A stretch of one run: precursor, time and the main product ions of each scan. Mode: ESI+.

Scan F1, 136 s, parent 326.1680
mz,intensity
326.1679,100
215.2521,7
202.1121,7
110.0718,14
89.0596,17
70.0655,12
65.9414,5

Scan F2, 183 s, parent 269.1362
mz,intensity
269.1357,100
190.9140,5
154.1234,7
116.0706,11
70.0655,8
61.0518,4

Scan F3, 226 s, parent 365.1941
mz,intensity
365.1931,100
334.2021,7
311.8454,6
309.2069,7
280.2896,7
273.1851,9
147.1171,7
139.1416,6
127.0387,6
119.0858,11
105.0704,7

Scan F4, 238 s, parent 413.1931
mz,intensity
413.1938,100
184.0731,6
94.8895,6
89.0597,12
86.9291,6

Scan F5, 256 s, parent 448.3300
mz,intensity
274.2857,24
191.1065,100
111.9203,24
94.9943,27

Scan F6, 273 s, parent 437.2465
mz,intensity
377.1564,100
175.1127,27
137.0886,25

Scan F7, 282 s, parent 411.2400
mz,intensity
297.1313,100
264.1836,75
218.8674,64
155.9538,69

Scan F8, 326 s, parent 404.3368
mz,intensity
285.1971,100
245.2751,24
148.0759,40
112.8876,29

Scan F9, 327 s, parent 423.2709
mz,intensity
423.2762,100
184.0733,19
152.1672,9
109.1012,14
95.0857,11
93.0699,10
81.0702,11
67.0547,16

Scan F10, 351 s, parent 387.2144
mz,intensity
387.2140,100
212.2823,3
194.1177,29
175.4298,3
153.9878,3
151.7847,3
140.5547,3
110.4194,2
66.7187,2
66.3644,2
64.5638,2
62.4116,2
52.2689,2
50.8449,2

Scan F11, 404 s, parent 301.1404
mz,intensity
301.1411,100
283.2054,8
278.8980,7
255.8818,10
217.9036,6
184.0727,9
181.1018,6
117.0698,7
86.0968,8
71.0860,5
68.9608,4

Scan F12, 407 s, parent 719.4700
mz,intensity
719.4677,10
351.2188,6
184.0735,100
86.0965,20
66.9847,4

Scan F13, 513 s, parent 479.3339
mz,intensity
479.3338,100
86.0966,17
81.9173,4
65.0029,4

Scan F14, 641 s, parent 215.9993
mz,intensity
173.9888,43
87.9770,100
50.9324,4

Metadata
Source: Mus musculus
MS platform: Q Exactive
Preparation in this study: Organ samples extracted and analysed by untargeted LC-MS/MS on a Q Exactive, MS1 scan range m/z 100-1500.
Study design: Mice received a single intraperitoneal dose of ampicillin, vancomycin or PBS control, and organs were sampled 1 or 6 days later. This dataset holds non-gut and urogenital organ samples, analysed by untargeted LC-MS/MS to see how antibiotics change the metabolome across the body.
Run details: sex: female; material: trachea
Dataset: ABX 3D Mouse Plates 22-28
